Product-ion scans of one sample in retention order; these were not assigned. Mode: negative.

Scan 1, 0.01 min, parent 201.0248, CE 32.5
{59.0123, 10000}
{201.0249, 1404}
{157.0343, 859}
{158.8919, 581}
{99.9244, 453}
{159.0144, 235}

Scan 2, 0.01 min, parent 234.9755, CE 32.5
{59.0124, 10000}
{148.9381, 443}
{207.9520, 410}
{131.9716, 257}

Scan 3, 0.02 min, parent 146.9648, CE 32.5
{61.9869, 10000}

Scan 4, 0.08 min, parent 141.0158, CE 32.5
{59.0123, 10000}

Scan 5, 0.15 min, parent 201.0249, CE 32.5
{59.0123, 10000}
{201.0248, 1483}
{157.0345, 696}
{158.8919, 585}
{99.9243, 437}
{159.0140, 384}

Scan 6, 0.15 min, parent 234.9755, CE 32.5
{59.0123, 10000}
{207.9510, 826}
{148.9378, 439}
{131.9717, 217}
{234.9743, 200}

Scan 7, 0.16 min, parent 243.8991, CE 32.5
{61.9868, 10000}
{197.9060, 3242}
{243.8992, 1198}
{112.0292, 285}
{65.0882, 252}

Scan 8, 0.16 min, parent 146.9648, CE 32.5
{61.9869, 10000}

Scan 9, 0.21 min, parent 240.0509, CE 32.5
{110.0233, 10000}
{128.0340, 959}
{111.0073, 222}

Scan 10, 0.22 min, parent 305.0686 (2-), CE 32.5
{143.0450, 10000}
{128.0340, 9849}
{272.0891, 3313}
{74.0233, 2891}
{225.0504, 2556}
{160.0062, 2454}
{179.0455, 2266}
{92.0990, 1873}
{253.0461, 1790}
{146.0452, 1735}
{99.0548, 1693}
{254.0783, 1658}
{210.0883, 1534}
{129.0374, 1459}

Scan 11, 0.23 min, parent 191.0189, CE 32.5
{111.0073, 10000}
{87.0073, 4395}
{85.0280, 2805}
{191.0188, 1333}
{129.0180, 652}
{57.0331, 515}
{173.0082, 213}

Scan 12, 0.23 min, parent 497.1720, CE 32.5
{237.0910, 10000}
{497.1732, 414}

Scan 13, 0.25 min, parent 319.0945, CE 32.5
{237.0910, 10000}
{94.9236, 1083}
{92.9265, 351}
{96.9207, 322}
{79.9557, 316}

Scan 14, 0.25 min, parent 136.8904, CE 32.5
{136.8904, 10000}
{78.9575, 3499}
{93.0331, 2207}
{93.0442, 760}
{99.9242, 202}
{124.8434, 70}
{78.9171, 70}

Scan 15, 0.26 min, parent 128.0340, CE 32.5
{128.0340, 10000}
{82.0284, 251}
{84.0439, 113}
{59.0124, 101}
{60.8938, 85}

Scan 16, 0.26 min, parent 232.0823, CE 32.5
{232.0828, 10000}
{59.0123, 6323}
{84.0442, 6030}
{92.0989, 4641}
{190.2006, 2856}

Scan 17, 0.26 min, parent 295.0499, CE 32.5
{237.0910, 10000}
{295.0499, 850}
{79.9561, 302}

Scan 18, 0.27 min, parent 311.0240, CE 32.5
{237.0910, 10000}
{94.9235, 883}
{92.9265, 451}
{79.9556, 292}

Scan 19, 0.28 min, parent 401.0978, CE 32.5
{237.0910, 10000}
{319.0945, 450}
{94.9235, 262}

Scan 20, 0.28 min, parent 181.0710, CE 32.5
{181.0708, 10000}
{59.0123, 7817}
{101.0229, 6768}
{71.0123, 6279}
{89.0229, 5352}
{73.0280, 2668}
{85.0280, 1327}
{163.0604, 1108}
{113.0231, 1050}
{119.0337, 767}
{98.9724, 718}
{96.9681, 577}
{97.0281, 525}
{99.0051, 462}

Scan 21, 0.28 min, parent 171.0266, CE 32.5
{89.0229, 10000}
{78.9575, 2489}
{96.9682, 1324}
{88.0387, 259}

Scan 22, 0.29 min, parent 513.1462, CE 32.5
{237.0909, 10000}
{94.9235, 3289}
{92.9266, 2976}
{118.9681, 684}
{234.8675, 680}
{116.9710, 620}
{92.1007, 356}
{215.0101, 306}
{117.1099, 303}

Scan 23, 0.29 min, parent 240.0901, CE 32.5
{240.0898, 10000}
{59.0124, 7695}
{60.0157, 4214}
{110.0234, 3530}
{142.0192, 1685}
{81.9517, 1476}
{141.0157, 1248}
{92.1027, 775}
{81.9602, 665}
{128.0337, 478}
{237.0744, 403}

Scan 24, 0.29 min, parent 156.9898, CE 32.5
{59.0123, 10000}
{96.9681, 216}

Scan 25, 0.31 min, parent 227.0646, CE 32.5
{145.0607, 10000}
{145.0971, 2922}
{127.0501, 1921}
{128.0339, 693}
{92.1006, 331}
{109.0394, 308}
{125.0348, 218}
{94.9240, 205}

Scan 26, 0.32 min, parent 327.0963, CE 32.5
{245.0921, 10000}
{203.0814, 4204}
{267.0740, 2937}
{94.9236, 2302}
{92.9263, 2101}
{116.0334, 1993}
{74.0234, 1879}
{248.0979, 1537}
{71.9276, 1461}
{141.0365, 1254}
{50.0161, 1172}

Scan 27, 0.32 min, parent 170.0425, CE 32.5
{88.0389, 10000}
{59.0123, 608}

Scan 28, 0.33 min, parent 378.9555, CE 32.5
{116.9711, 10000}
{141.0159, 1106}
{59.0124, 1003}
{237.0909, 410}
{92.9266, 255}
{297.0461, 221}
{92.1021, 216}
{157.8773, 208}

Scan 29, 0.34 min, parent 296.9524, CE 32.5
{116.9711, 10000}
{237.0911, 5508}
{59.0123, 1479}
{92.9267, 887}
{239.0869, 874}
{141.0154, 536}
{78.9574, 476}
{66.0034, 301}
{210.8805, 298}
{129.9533, 256}
{221.9735, 256}
{84.0523, 237}

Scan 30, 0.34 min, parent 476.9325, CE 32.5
{116.9712, 10000}
{141.0157, 2274}
{237.0908, 1880}
{59.0123, 1455}
{457.9640, 787}
{372.4257, 662}
{282.8438, 649}
{113.9256, 575}
{273.2003, 531}
{223.7915, 525}
{61.0217, 494}

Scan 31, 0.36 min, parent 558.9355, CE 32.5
{116.9711, 10000}
{141.0159, 3123}
{237.0916, 2018}
{552.9828, 1582}
{383.9033, 1317}
{154.9866, 1225}
{108.0814, 1201}
{56.9372, 1135}

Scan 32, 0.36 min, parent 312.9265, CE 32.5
{237.0909, 10000}
{116.9710, 8579}
{59.0123, 1630}
{78.9576, 1011}
{92.0999, 873}
{91.0206, 820}
{239.8709, 756}
{154.1966, 692}

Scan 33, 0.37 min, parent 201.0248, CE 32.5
{59.0124, 10000}
{78.9575, 2600}
{201.0250, 1331}
{118.9682, 1160}
{157.0342, 524}
{158.8915, 515}
{148.0795, 267}
{188.8293, 220}
{167.1682, 201}

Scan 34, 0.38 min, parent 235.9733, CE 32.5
{59.0123, 10000}
{191.9834, 1017}
{154.0107, 424}
{154.0614, 348}
{208.9498, 339}
{92.1003, 314}
{200.2087, 292}

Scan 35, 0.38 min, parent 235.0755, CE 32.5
{59.0123, 10000}
{235.0756, 5845}
{190.0410, 2191}
{205.0651, 1952}
{92.9264, 872}
{207.9515, 749}
{79.9559, 626}
{94.9237, 571}
{63.0287, 260}

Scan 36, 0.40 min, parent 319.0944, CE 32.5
{237.0910, 10000}
{79.9562, 359}

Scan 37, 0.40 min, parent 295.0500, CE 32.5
{237.0910, 10000}
{295.0498, 1044}
{237.1150, 479}
{79.9559, 343}
{130.8548, 243}
{256.2958, 237}
{79.0575, 233}
{68.8937, 230}

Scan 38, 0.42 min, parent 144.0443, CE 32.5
{144.0443, 10000}
{61.9868, 1293}
{58.0282, 123}
{65.9836, 85}
{76.9159, 81}

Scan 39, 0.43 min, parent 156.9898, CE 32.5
{59.0123, 10000}
{96.9681, 269}

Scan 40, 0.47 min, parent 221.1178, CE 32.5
{221.1176, 10000}
{59.0124, 5571}
{149.0958, 1537}
{177.1271, 1497}
{191.0485, 369}
{127.0564, 357}
{90.9868, 350}
{112.9374, 309}

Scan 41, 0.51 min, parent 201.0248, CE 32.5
{59.0123, 10000}
{201.0243, 1324}
{157.0343, 764}
{158.8922, 327}
{159.0143, 220}

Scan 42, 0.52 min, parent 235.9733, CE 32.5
{59.0123, 10000}
{191.9830, 837}
{208.9481, 232}

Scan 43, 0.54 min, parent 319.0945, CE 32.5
{237.0909, 10000}
{237.0682, 795}
{79.9559, 523}
{194.8869, 514}
{112.9753, 448}
{56.9174, 401}
{58.9991, 392}

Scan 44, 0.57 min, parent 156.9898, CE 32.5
{59.0123, 10000}

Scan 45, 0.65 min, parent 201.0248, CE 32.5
{59.0123, 10000}
{201.0246, 1639}
{157.0343, 829}
{158.8919, 354}
{159.0132, 288}

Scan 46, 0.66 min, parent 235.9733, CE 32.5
{59.0123, 10000}
{191.9832, 663}
{208.9502, 419}
{60.0157, 212}

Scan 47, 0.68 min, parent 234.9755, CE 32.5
{59.0123, 10000}
{207.9516, 500}
{131.9713, 339}
{190.0403, 300}
{205.0653, 298}
{148.9388, 229}

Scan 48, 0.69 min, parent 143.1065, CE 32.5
{143.1065, 10000}
{85.0028, 2493}
{59.0124, 634}
{61.0165, 386}
{99.0803, 308}
{115.9193, 294}
{83.0488, 214}
{125.0597, 204}
{71.0487, 150}
{99.8717, 126}
{125.0345, 125}

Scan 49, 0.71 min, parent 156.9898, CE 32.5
{59.0123, 10000}
{113.0962, 257}
{114.9322, 220}

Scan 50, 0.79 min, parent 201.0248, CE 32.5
{59.0123, 10000}
{201.0249, 1708}
{157.0344, 597}
{158.8918, 416}
{159.0135, 380}

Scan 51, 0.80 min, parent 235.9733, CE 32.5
{59.0123, 10000}
{191.9827, 754}
{208.9497, 508}

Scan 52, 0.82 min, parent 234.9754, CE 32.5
{59.0123, 10000}
{207.9513, 679}
{148.9372, 264}
{205.0650, 253}

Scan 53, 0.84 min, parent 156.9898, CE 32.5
{59.0123, 10000}
{113.0955, 247}
{113.9246, 221}

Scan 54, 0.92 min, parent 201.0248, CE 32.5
{59.0123, 10000}
{201.0248, 1691}
{157.0341, 592}
{158.8921, 362}
{159.0131, 257}

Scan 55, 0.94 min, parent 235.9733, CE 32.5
{59.0123, 10000}
{191.9829, 760}
{208.9501, 463}

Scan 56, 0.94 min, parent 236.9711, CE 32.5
{59.0124, 10000}
{79.9558, 6976}
{106.9793, 1015}
{60.0157, 590}
{207.0802, 503}
{209.9476, 501}
{193.0642, 380}
{80.9635, 378}

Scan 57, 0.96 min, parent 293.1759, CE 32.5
{221.1541, 10000}
{236.1049, 8184}
{220.1464, 4287}
{193.1588, 1796}
{249.1859, 859}
{192.1146, 803}
{71.0124, 681}
{293.1766, 552}
{226.9875, 235}

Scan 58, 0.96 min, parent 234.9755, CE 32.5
{59.0123, 10000}
{207.9519, 652}
{148.9383, 427}
{205.0655, 236}

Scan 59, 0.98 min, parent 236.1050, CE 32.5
{59.0124, 10000}
{236.1051, 3672}
{192.1147, 1248}
{191.9831, 593}
{177.0905, 568}
{218.0945, 350}
{208.9496, 334}

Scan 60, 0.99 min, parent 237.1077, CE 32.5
{79.9558, 10000}
{59.0123, 7286}
{106.9793, 1019}
{193.1195, 670}
{193.0648, 477}
{80.9639, 433}
{60.0156, 414}
{207.0804, 310}

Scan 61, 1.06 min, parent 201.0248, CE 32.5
{59.0123, 10000}
{201.0248, 1742}
{157.0345, 792}
{159.0137, 328}
{158.8925, 229}

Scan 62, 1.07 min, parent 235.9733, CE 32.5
{59.0123, 10000}
{191.9832, 706}
{208.9498, 277}

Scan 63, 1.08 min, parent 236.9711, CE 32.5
{59.0124, 10000}
{79.9558, 9790}
{106.9793, 1501}
{80.9638, 754}
{60.0158, 694}
{209.9466, 620}
{193.0648, 507}
{207.0805, 394}

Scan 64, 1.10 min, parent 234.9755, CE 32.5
{59.0123, 10000}
{207.9509, 593}
{148.9380, 337}
{205.0650, 228}
{190.0409, 224}
{131.9713, 217}
{175.9613, 205}

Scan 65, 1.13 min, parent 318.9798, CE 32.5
{168.9883, 10000}
{118.9915, 7827}
{308.7364, 2197}
{251.9842, 1779}
{78.9822, 1594}
{73.0498, 1393}

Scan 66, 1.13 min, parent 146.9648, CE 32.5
{61.9869, 10000}

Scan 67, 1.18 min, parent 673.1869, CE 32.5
{601.1644, 10000}
{92.0999, 4124}
{283.2975, 3301}
{557.1736, 3027}
{243.0112, 2891}
{153.0405, 2878}
{102.0952, 2830}

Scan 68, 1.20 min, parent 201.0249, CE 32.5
{59.0123, 10000}
{201.0249, 1483}
{157.0345, 701}
{159.0141, 285}

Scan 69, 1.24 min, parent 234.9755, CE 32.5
{59.0123, 10000}
{207.9519, 526}
{148.9377, 385}

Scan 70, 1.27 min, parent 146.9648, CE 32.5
{61.9868, 10000}

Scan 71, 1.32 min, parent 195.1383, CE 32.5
{195.1383, 10000}
{176.8944, 2769}
{142.0098, 1204}
{57.0460, 878}

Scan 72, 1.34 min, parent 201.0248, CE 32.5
{59.0123, 10000}
{201.0246, 1584}
{157.0348, 861}
{159.0139, 283}

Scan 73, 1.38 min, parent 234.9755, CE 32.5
{59.0123, 10000}
{207.9516, 640}
{131.9715, 290}
{148.9380, 261}

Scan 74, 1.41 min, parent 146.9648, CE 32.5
{61.9869, 10000}

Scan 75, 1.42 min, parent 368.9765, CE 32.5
{168.9883, 10000}
{118.9910, 2495}
{218.9857, 1505}
{105.0320, 732}
{97.8825, 634}
{58.9295, 579}

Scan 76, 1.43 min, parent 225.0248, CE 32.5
{225.0248, 10000}
{92.1021, 630}
{155.8109, 463}
{74.9895, 452}
{186.9491, 409}

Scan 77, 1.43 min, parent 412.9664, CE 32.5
{168.9881, 10000}
{368.9740, 3638}
{92.1008, 3445}
{50.9064, 2185}
{53.9910, 2041}

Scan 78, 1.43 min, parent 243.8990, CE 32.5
{61.9869, 10000}
{197.9056, 3076}
{243.8989, 1783}
{115.9194, 1022}
{100.9319, 422}

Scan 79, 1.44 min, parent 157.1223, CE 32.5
{157.1222, 10000}
{59.0124, 3640}
{113.9248, 1050}
{113.0956, 513}
{98.9380, 481}
{114.9323, 286}
{57.0330, 265}
{64.9770, 235}

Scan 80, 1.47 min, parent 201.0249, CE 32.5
{59.0124, 10000}
{201.0246, 1389}
{157.0345, 826}
{159.0139, 294}
{99.9243, 225}

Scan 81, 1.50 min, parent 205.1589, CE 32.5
{205.1591, 10000}
{162.8923, 205}
{138.6201, 177}
{98.5239, 173}
{111.9256, 168}
{63.8326, 144}
{58.7290, 144}
{52.4206, 139}
{62.7435, 134}

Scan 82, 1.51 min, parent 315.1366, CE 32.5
{315.1368, 10000}
{92.0997, 1003}
{284.2898, 398}
{197.7801, 391}
{177.1104, 372}
{66.9859, 293}
{55.9920, 287}

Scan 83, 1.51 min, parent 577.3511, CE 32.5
{299.1627, 10000}
{277.1813, 2465}
{92.0989, 1440}
{224.0695, 746}
{92.1038, 737}

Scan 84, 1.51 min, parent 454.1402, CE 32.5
{394.1184, 10000}
{277.1810, 7422}
{175.9514, 5635}
{59.0123, 4302}
{205.1567, 2761}
{75.0197, 2603}

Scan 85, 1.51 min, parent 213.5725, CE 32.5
{96.0558, 10000}

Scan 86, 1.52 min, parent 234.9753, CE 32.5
{59.0123, 10000}
{207.9514, 745}
{148.9381, 312}
{131.9707, 223}

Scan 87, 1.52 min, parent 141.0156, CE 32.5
{59.0124, 10000}

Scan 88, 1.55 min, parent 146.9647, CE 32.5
{61.9869, 10000}

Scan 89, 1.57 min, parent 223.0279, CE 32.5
{223.0279, 10000}
{74.9893, 402}
{59.0124, 384}
{195.1384, 329}
{144.9480, 308}

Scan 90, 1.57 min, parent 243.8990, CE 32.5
{61.9869, 10000}
{197.9057, 2563}
{243.8992, 1294}
{115.9192, 576}
{215.1412, 246}
{228.9337, 242}

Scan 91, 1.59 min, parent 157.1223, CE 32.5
{157.1223, 10000}
{59.0123, 2979}
{113.9250, 1427}
{113.0957, 648}
{98.9380, 527}
{114.9324, 281}
{139.0762, 274}
{75.0187, 219}
{75.0281, 211}
{55.0287, 188}
{64.9385, 165}

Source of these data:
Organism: Homo sapiens
Acquired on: Thermo Q Exactive Orbitrap
Study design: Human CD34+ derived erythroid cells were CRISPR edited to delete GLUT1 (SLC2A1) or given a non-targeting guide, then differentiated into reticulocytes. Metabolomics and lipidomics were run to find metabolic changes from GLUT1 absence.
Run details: material: cultured CD34+-derived reticulocytes; extract: MeOH:MeCN:H2O (5:3:2); method: lipidomics, negative mode
Dataset: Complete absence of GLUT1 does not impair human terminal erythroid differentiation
